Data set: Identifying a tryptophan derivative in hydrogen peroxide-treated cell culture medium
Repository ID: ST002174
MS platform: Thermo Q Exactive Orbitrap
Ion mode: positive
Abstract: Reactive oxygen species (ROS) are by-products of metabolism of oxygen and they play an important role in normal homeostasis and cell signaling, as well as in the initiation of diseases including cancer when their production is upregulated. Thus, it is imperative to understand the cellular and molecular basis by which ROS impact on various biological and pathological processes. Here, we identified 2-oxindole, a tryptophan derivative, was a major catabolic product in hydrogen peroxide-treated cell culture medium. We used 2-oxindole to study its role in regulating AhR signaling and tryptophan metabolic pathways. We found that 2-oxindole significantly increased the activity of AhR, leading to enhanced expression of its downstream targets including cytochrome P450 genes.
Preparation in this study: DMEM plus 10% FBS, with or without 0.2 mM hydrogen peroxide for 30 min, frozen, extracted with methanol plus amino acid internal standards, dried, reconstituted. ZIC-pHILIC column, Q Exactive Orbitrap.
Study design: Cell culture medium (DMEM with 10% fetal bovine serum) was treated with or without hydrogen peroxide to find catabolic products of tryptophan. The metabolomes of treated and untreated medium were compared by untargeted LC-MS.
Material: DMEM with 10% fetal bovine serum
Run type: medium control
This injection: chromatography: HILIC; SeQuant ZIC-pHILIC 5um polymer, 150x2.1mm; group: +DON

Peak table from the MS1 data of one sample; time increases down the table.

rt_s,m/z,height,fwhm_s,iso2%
1143,251.1344,3.6e4,23,-
1144,154.1235,2.3e5,23,-
1144,366.2137,1.5e5,20,-
1144,129.1023,1.4e5,24,-
1144,199.1162,1.1e5,22,-
1144,136.1000,5.0e4,22,-
1144,210.1081,4.8e4,23,-
1146,177.1085,2.7e5,20,-
1146,406.6898,8.9e4,59,-
1146,212.1513,7.4e4,22,-
1146,102.0917,6.4e4,143,-
1146,154.1297,5.7e4,22,-
1146,148.1096,4.6e4,24,-
1146,130.1135,4.5e4,20,-
1146,582.2719,4.1e4,50,-
1147,147.0805,1.2e5,22,-
1147,155.0920,7.5e4,22,-
1147,217.0882,4.0e4,23,-
1148,128.0707,3.8e4,38,-
1148,218.1221,3.0e4,26,-
1150,147.1452,1.3e5,23,-
1150,212.0396,5.8e4,14,-
1168,146.1650,6.6e4,512,-
1168,212.1498,5.7e4,17,-
1174,212.0379,5.5e4,17,-
1180,124.0412,1.2e5,72,-
1181,125.0380,1.6e5,554,-
1181,185.0805,7.4e4,10,-
1191,175.0753,1.6e5,8,-
1191,124.0413,1.2e5,5,-
1192,175.1599,2.3e5,8,-
1192,185.0792,8.5e4,7,-
1192,212.1513,6.0e4,47,-
1194,138.1052,9.6e4,9,-
1195,175.0769,2.2e5,7,-
1196,186.1329,8.7e4,11,-
1196,185.2634,6.4e4,5,-
1196,174.9919,5.6e4,17,-
1196,175.2444,5.5e4,9,-
1198,185.1724,3.9e5,24,-
1198,175.1609,2.8e5,13,-
1199,180.0441,1.1e5,189,-
1199,158.0921,8.8e4,31,-
1199,228.1951,4.6e4,528,-
1200,185.1707,1.9e5,8,-
1200,238.1140,3.7e4,28,-
1202,176.1158,3.4e5,31,-
1202,197.1003,1.5e5,25,-
1202,186.1328,1.2e5,12,-
1202,219.1080,1.1e5,28,-
1202,229.0902,6.5e4,25,-
1202,248.1222,4.8e4,25,-
1202,247.0882,3.7e4,15,-
1203,207.1086,2.4e5,25,-
1203,130.0974,1.7e5,31,-
1203,386.2055,5.2e4,27,-
1203,219.0823,4.6e4,27,-
1203,292.1408,4.5e4,412,-
1203,264.0996,3.8e4,24,-
1204,185.0798,3.2e5,7,-
1204,229.1162,1.7e5,25,-
1204,167.1033,1.3e5,32,-
1206,136.1026,6.6e4,29,-
1208,175.0768,2.5e5,15,-
1208,138.1052,2.1e5,31,-
1208,212.0382,6.0e4,42,-
1208,75.0762,3.4e4,28,-
1210,122.0845,1.4e5,35,-
1210,124.0412,1.2e5,16,-
1210,187.1307,1.1e5,32,-
1210,396.2139,7.8e4,24,-
1210,228.2315,3.8e4,677,-
1210,170.0961,3.3e4,301,-
1210,82.0143,3.2e4,72,-
1210,204.2258,3.1e4,28,-
1211,182.0234,3.4e4,269,-
1212,185.0818,2.9e5,7,-
1212,70.0657,3.0e4,43,-
1213,175.1615,1.7e5,8,-
1213,164.9811,5.6e4,540,-
1213,166.0459,4.6e4,453,-
1213,172.1522,3.9e4,312,-
1215,127.0978,4.8e4,25,-
1216,184.9890,6.9e4,28,-
1216,185.2632,5.9e4,5,-
1224,175.1599,1.3e5,12,-
1224,212.1496,5.6e4,27,-
1224,197.0079,4.2e4,485,-
1224,166.9799,3.3e4,522,-
1227,175.0776,8.1e4,16,-
1231,149.0231,4.0e4,646,-
1247,212.1511,5.3e4,44,-
1249,124.0412,1.2e5,28,-
1279,124.0412,1.2e5,19,-
1281,122.0064,1.3e5,316,-
1281,212.0392,5.3e4,46,-
1282,145.1083,5.6e4,28,-
1286,141.0507,4.0e5,242,-
1300,124.0412,1.2e5,26,-
1300,118.0977,3.1e4,30,-
